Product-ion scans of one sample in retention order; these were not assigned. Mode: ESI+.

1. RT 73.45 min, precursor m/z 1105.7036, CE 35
mz:994.4219, I:100
mz:1060.9733, I:93
mz:1087.7030, I:82
mz:1032.3130, I:57
mz:976.5999, I:54
mz:1047.5940, I:49
mz:855.7335, I:48
mz:989.6204, I:41
mz:373.4344, I:40
mz:679.8190, I:39

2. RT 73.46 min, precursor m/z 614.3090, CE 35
mz:596.3264, I:100
mz:595.3287, I:81
mz:582.2940, I:41
mz:435.3674, I:37
mz:597.4509, I:34
mz:363.1451, I:32
mz:495.2284, I:31
mz:550.0733, I:29
mz:406.4175, I:26
mz:416.6635, I:25

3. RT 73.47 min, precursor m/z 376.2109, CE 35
mz:145.9508, I:100
mz:358.2963, I:14
mz:128.0007, I:13
mz:357.2440, I:4
mz:117.9422, I:3
mz:359.3087, I:3

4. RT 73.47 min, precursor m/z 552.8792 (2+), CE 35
mz:405.3087, I:100
mz:404.4061, I:24
mz:534.3627, I:17
mz:520.2931, I:15
mz:406.3065, I:14
mz:403.3032, I:14
mz:477.2291, I:13
mz:493.3145, I:13
mz:476.4418, I:12
mz:535.3188, I:11

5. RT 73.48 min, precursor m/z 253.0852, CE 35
mz:151.0095, I:100
mz:151.9868, I:90
mz:239.1375, I:55
mz:153.0914, I:33
mz:130.0844, I:21
mz:226.2463, I:14
mz:198.1569, I:13
mz:238.0488, I:11
mz:168.1331, I:9
mz:128.9771, I:9

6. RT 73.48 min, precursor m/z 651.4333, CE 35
mz:633.4354, I:100
mz:271.1592, I:28
mz:524.5290, I:24
mz:519.1714, I:17
mz:601.2833, I:6
mz:525.3141, I:5

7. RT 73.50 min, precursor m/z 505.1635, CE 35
mz:487.3436, I:100
mz:253.1560, I:91
mz:461.2785, I:23
mz:486.5641, I:22
mz:458.8432, I:18
mz:359.2071, I:17
mz:445.0687, I:16
mz:402.1964, I:14
mz:460.3477, I:12
mz:335.3546, I:11

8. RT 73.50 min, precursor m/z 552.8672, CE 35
mz:405.3073, I:100
mz:534.3060, I:23
mz:520.2259, I:19
mz:535.3659, I:19
mz:524.3670, I:16
mz:493.4930, I:16
mz:423.0837, I:13
mz:406.4466, I:12
mz:403.3781, I:11
mz:477.2643, I:9

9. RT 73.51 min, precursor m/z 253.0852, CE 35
mz:152.0577, I:100
mz:151.0048, I:53
mz:153.0100, I:23
mz:239.0000, I:20
mz:130.0049, I:18
mz:237.2517, I:15
mz:129.1052, I:9
mz:130.8601, I:8
mz:226.1479, I:7
mz:227.0532, I:7

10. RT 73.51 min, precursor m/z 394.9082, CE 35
mz:377.3377, I:100
mz:376.2975, I:25
mz:353.0155, I:13
mz:337.2586, I:9
mz:363.1198, I:6
mz:385.2204, I:6
mz:349.1470, I:5
mz:350.3881, I:5
mz:335.3351, I:4
mz:294.3321, I:4

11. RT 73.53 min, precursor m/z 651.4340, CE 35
mz:633.4623, I:100
mz:271.1564, I:30
mz:519.1396, I:20
mz:524.4546, I:9
mz:601.3203, I:8
mz:433.1223, I:3

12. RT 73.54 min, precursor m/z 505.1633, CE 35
mz:253.1753, I:100
mz:487.3086, I:85
mz:376.2897, I:38
mz:445.3906, I:28
mz:486.5433, I:27
mz:495.5096, I:23
mz:417.4560, I:21
mz:341.2437, I:20
mz:459.3056, I:19
mz:430.8895, I:19

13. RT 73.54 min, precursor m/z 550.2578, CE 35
mz:403.2644, I:100
mz:475.3949, I:9
mz:421.1069, I:9
mz:327.2393, I:2
mz:532.3611, I:2

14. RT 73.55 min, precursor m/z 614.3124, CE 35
mz:595.4428, I:100
mz:403.1453, I:39
mz:596.4747, I:37
mz:404.2509, I:33
mz:581.5253, I:31
mz:512.0969, I:27
mz:488.2438, I:27
mz:607.8126, I:21
mz:590.6564, I:21
mz:597.2110, I:18

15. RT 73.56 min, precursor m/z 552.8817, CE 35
mz:405.3185, I:100
mz:404.2411, I:16
mz:520.3751, I:16
mz:524.4328, I:16
mz:535.4686, I:14
mz:534.3914, I:13
mz:406.3082, I:12
mz:423.1548, I:10
mz:508.4905, I:9
mz:476.4072, I:9

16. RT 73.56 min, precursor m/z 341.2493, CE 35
mz:323.2495, I:100
mz:121.0598, I:4
mz:135.0709, I:4
mz:305.1540, I:3
mz:161.0746, I:3
mz:149.1636, I:3
mz:146.9598, I:3

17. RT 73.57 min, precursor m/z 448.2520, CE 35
mz:359.2151, I:100
mz:255.9996, I:46
mz:238.0267, I:10
mz:169.0638, I:7
mz:430.2375, I:6
mz:191.1699, I:5
mz:209.0506, I:5
mz:235.1868, I:4
mz:263.2101, I:4
mz:412.3622, I:4

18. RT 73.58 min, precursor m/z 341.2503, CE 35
mz:323.2670, I:100
mz:247.1917, I:4
mz:135.0732, I:3
mz:305.3201, I:3
mz:121.0512, I:2
mz:161.1496, I:2
mz:149.1157, I:2

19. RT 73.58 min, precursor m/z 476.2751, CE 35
mz:335.2807, I:100
mz:458.2732, I:5

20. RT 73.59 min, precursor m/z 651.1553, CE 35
mz:633.5353, I:100
mz:271.1426, I:98
mz:519.2226, I:72
mz:632.6967, I:11
mz:601.4088, I:7
mz:524.7856, I:7
mz:565.2684, I:6
mz:425.3896, I:4
mz:433.0241, I:3
mz:475.1676, I:2

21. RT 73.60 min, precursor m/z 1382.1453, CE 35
mz:1362.0414, I:100
mz:1309.2644, I:79
mz:1363.3062, I:73
mz:888.2565, I:33
mz:1180.8118, I:25

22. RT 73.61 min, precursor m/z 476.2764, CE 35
mz:335.2743, I:100
mz:458.2961, I:4

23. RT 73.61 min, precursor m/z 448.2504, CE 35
mz:359.2552, I:100
mz:256.0631, I:41
mz:238.0369, I:9
mz:430.3105, I:7
mz:327.2103, I:6
mz:169.0949, I:5
mz:429.3053, I:5
mz:325.2379, I:4
mz:249.1029, I:3
mz:263.1874, I:3

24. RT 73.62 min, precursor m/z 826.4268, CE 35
mz:808.6577, I:100
mz:790.5235, I:72
mz:612.4877, I:41
mz:501.5072, I:37
mz:500.4213, I:19
mz:746.7292, I:16
mz:648.4180, I:16
mz:630.4871, I:13
mz:568.5660, I:12
mz:751.6378, I:11

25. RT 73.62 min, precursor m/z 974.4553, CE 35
mz:568.1288, I:100
mz:550.3796, I:83
mz:956.2783, I:69
mz:827.5380, I:45
mz:343.3030, I:31
mz:788.6107, I:16
mz:844.2582, I:16
mz:584.4221, I:15
mz:566.3800, I:13
mz:919.5950, I:10

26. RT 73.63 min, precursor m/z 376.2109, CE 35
mz:145.9897, I:100
mz:359.2006, I:20
mz:128.0358, I:15
mz:146.9944, I:7
mz:118.0318, I:3

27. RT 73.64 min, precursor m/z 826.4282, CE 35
mz:808.5143, I:100
mz:790.6955, I:43
mz:612.5021, I:43
mz:501.5323, I:25
mz:746.6114, I:16
mz:630.4699, I:15
mz:648.4780, I:15
mz:568.5008, I:13
mz:566.6221, I:12
mz:500.6110, I:10

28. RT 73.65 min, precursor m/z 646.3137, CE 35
mz:517.3163, I:100
mz:499.3687, I:81
mz:309.1785, I:47
mz:414.3735, I:32
mz:313.1464, I:31
mz:370.0831, I:25
mz:396.4113, I:19
mz:571.4334, I:19
mz:210.0569, I:17
mz:375.2912, I:15

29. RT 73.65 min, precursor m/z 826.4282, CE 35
mz:808.5303, I:100
mz:790.4880, I:66
mz:809.6379, I:59
mz:612.4487, I:44
mz:501.4713, I:27
mz:791.5588, I:27
mz:648.5038, I:20
mz:630.4321, I:19
mz:746.6281, I:18
mz:566.5080, I:12

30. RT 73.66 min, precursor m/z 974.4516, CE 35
mz:568.0778, I:100
mz:550.2364, I:96
mz:956.6433, I:68
mz:485.1572, I:39
mz:522.3772, I:29
mz:951.7526, I:24
mz:918.6387, I:24
mz:666.2205, I:24
mz:939.7183, I:20
mz:955.7358, I:18

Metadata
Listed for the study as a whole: Petroselinum crispum, blank sample
MS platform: LTQ-FT (Thermo Fisher Scientific)
Sample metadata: cultivar: Paramount; organism: Petroselinum crispum; tissue: root; treatment: cultivation shelf grown
Data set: LC-MS analysis of parsley
